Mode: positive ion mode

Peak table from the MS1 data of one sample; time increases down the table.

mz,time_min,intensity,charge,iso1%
171.159,16.51,1.5e1,-,-
143.005,16.53,4.1e0,-,-
146.992,16.54,1.0e1,-,-
115.972,16.54,7.1e0,-,-
100.515,16.56,2.0e1,-,-
103.963,16.56,1.5e1,-,-
112.094,16.58,8.9e0,-,-
453.803,16.58,2.0e0,-,-
282.305,16.60,7.1e0,-,-
130.169,16.63,2.0e0,-,-
182.974,16.65,4.1e0,-,-
124.102,16.65,4.1e0,-,-
146.987,16.68,9.7e0,-,-
338.367,16.73,4.1e0,-,-
102.080,16.75,9.9e0,-,-
149.032,16.77,1.8e1,-,-
143.970,16.77,9.1e0,-,-
146.991,16.77,6.2e0,-,-
108.088,16.78,3.0e0,-,-
392.304,16.80,1.3e1,-,-
108.916,16.80,1.2e1,-,-
170.104,16.87,7.1e0,-,-
106.913,16.90,1.2e1,-,-
105.966,16.90,5.1e0,-,-
611.212,16.94,2.3e1,-,-
102.136,16.99,2.1e1,-,-
146.988,16.99,9.1e0,-,-
126.097,17.00,2.0e0,-,-
102.077,17.02,1.6e1,-,-
116.114,17.02,2.0e0,-,-
136.031,17.04,4.1e0,-,-
108.085,17.07,3.0e0,-,-
658.533,17.07,2.0e0,-,-
228.212,17.09,3.0e1,-,-
234.971,17.09,7.1e0,-,-
144.989,17.11,1.9e1,-,-
171.159,17.12,6.1e0,-,-
145.965,17.14,3.0e0,-,-
103.965,17.16,1.5e1,-,-
170.103,17.19,8.1e0,-,-
149.944,17.21,2.4e1,-,-
108.912,17.21,9.0e0,-,-
142.103,17.21,7.7e0,-,-
100.513,17.21,5.1e0,-,-
111.027,17.22,4.1e0,-,-
103.961,17.26,1.6e1,-,-
105.958,17.26,7.1e0,-,-
103.094,17.26,6.1e0,-,-
187.142,17.26,3.0e0,-,-
112.092,17.29,4.1e0,-,-
339.373,17.31,2.0e0,-,-
170.108,17.34,9.1e0,-,-
243.901,17.34,3.0e0,-,-
140.148,17.38,2.0e0,-,-
146.986,17.43,1.4e1,-,-
105.957,17.46,5.7e0,-,-
171.162,17.50,7.1e0,-,-
124.093,17.50,4.1e0,-,-
147.939,17.51,1.6e1,-,-
102.076,17.51,9.0e0,-,-
106.915,17.53,9.1e0,-,-
199.193,17.55,3.0e0,-,-
188.971,17.55,2.0e0,-,-
103.962,17.56,1.5e1,-,-
112.094,17.60,1.6e1,-,-
149.030,17.60,4.1e0,-,-
116.115,17.62,6.1e0,-,-
144.993,17.63,1.4e1,-,-
187.142,17.63,3.0e0,-,-
108.086,17.65,1.0e1,-,-
124.091,17.67,6.1e0,-,-
684.244,17.68,2.2e1,-,-
313.256,17.68,1.3e1,-,-
687.236,17.68,5.1e0,-,-
401.308,17.70,1.8e1,-,-
445.338,17.70,1.3e1,-,-
685.238,17.70,1.2e1,-,-
147.940,17.72,2.0e1,-,-
690.202,17.72,5.1e0,-,-
341.293,17.72,3.0e0,-,-
787.309,17.73,4.1e0,-,-
105.960,17.77,6.1e0,-,-
591.427,17.77,3.0e0,-,-
149.943,17.79,1.7e1,-,-
300.915,17.84,2.9e1,-,-
196.005,17.85,2.0e1,-,-
102.513,17.87,1.8e1,-,-
165.996,17.89,2.4e1,-,-
144.996,17.90,2.7e1,-,-
217.876,17.90,2.1e1,-,-
330.814,17.92,3.2e1,-,-
136.971,17.92,8.6e0,-,-
597.674,17.94,2.3e1,-,-
119.966,17.94,1.8e1,-,-
160.976,17.94,1.8e1,-,-
122.971,17.94,1.6e1,-,-
365.817,17.96,2.5e1,-,-
187.971,17.96,2.5e1,-,-
488.738,17.96,1.6e1,-,-
127.464,17.97,1.6e1,-,-
294.890,17.97,1.5e1,-,-
640.649,17.99,2.6e1,-,-
109.975,17.99,2.5e1,-,-
100.964,17.99,2.3e1,-,-
642.641,17.99,2.2e1,-,-
367.807,17.99,1.7e1,-,-
523.726,18.01,2.3e1,-,-
416.824,18.01,2.3e1,-,-
274.877,18.01,2.0e1,-,-
411.818,18.01,1.8e1,-,-
204.982,18.01,1.8e1,-,-
671.628,18.01,1.7e1,-,-
637.630,18.01,1.6e1,-,-
201.021,18.01,1.6e1,-,-
742.555,18.01,1.2e1,-,-
297.890,18.02,2.7e1,-,-
479.715,18.02,2.4e1,-,-
236.955,18.02,1.5e1,-,-
447.794,18.04,3.3e1,-,-
478.707,18.04,2.8e1,-,-
519.705,18.04,2.3e1,-,-
187.937,18.04,2.0e1,-,-
481.726,18.04,1.9e1,-,-
709.579,18.04,1.4e1,-,-
442.790,18.06,2.8e1,-,-
289.839,18.06,1.7e1,-,-
629.634,18.06,1.3e1,-,-
255.865,18.07,3.1e1,-,-
439.793,18.07,3.1e1,-,-
708.579,18.07,1.8e1,-,-
514.695,18.07,1.5e1,-,-
783.527,18.07,1.4e1,-,-
400.769,18.09,2.1e1,-,-
545.669,18.09,1.7e1,-,-
680.603,18.09,1.7e1,-,-
403.764,18.11,3.1e1,-,-
442.779,18.11,3.0e1,-,-
635.622,18.11,1.9e1,-,-
544.683,18.11,1.8e1,-,-
401.770,18.11,1.8e1,-,-
495.709,18.11,9.8e0,-,-
405.767,18.13,2.4e1,-,-
437.783,18.13,2.1e1,-,-
541.660,18.13,1.6e1,-,-
809.497,18.14,1.2e1,-,-
386.867,18.16,2.2e1,-,-
291.843,18.16,1.8e1,-,-
125.975,18.18,2.4e1,-,-
640.649,18.18,1.6e1,-,-
403.773,18.19,2.8e1,-,-
101.513,18.19,1.7e1,-,-
595.678,18.19,1.1e1,-,-
343.834,18.21,1.2e1,-,-
547.691,18.21,1.1e1,-,-
451.826,18.21,9.1e0,-,-
442.791,18.23,2.2e1,-,-
147.964,18.23,1.7e1,-,-
385.867,18.23,1.4e1,-,-
186.000,18.25,1.7e1,-,-
689.595,18.25,1.2e1,-,-
110.982,18.25,1.2e1,-,-
201.020,18.25,1.1e1,-,-
445.796,18.26,2.4e1,-,-
155.015,18.26,1.8e1,-,-
138.988,18.28,2.7e1,-,-
288.840,18.28,1.5e1,-,-
390.928,18.28,1.3e1,-,-
133.981,18.28,1.2e1,-,-
637.650,18.28,8.1e0,-,-
163.953,18.30,9.1e0,-,-
100.018,18.31,1.6e1,-,-
142.969,18.33,2.4e1,-,-
236.949,18.33,1.3e1,-,-
108.965,18.33,8.1e0,-,-
403.758,18.35,1.3e1,-,-
580.676,18.35,8.1e0,-,-
515.685,18.35,7.1e0,-,-
303.894,18.36,2.9e1,-,-
735.589,18.36,6.1e0,-,-
616.668,18.36,5.1e0,-,-
303.900,18.38,2.5e1,-,-
442.781,18.38,1.5e1,-,-
179.003,18.38,1.0e1,-,-
138.984,18.40,1.9e1,-,-
161.980,18.40,1.1e1,-,-
388.938,18.40,5.4e0,-,-
807.503,18.40,5.1e0,-,-
337.843,18.42,9.1e0,-,-
383.872,18.43,2.3e1,-,-
332.869,18.43,1.9e1,-,-
382.861,18.43,1.9e1,-,-
155.982,18.43,7.1e0,-,-
187.978,18.45,1.7e1,-,-
550.693,18.45,1.6e1,-,-
409.748,18.45,5.1e0,-,-
289.840,18.47,1.2e1,-,-
445.773,18.47,9.5e0,-,-
124.965,18.48,8.1e0,-,-
100.963,18.48,7.8e0,-,-
306.907,18.50,2.1e1,-,-
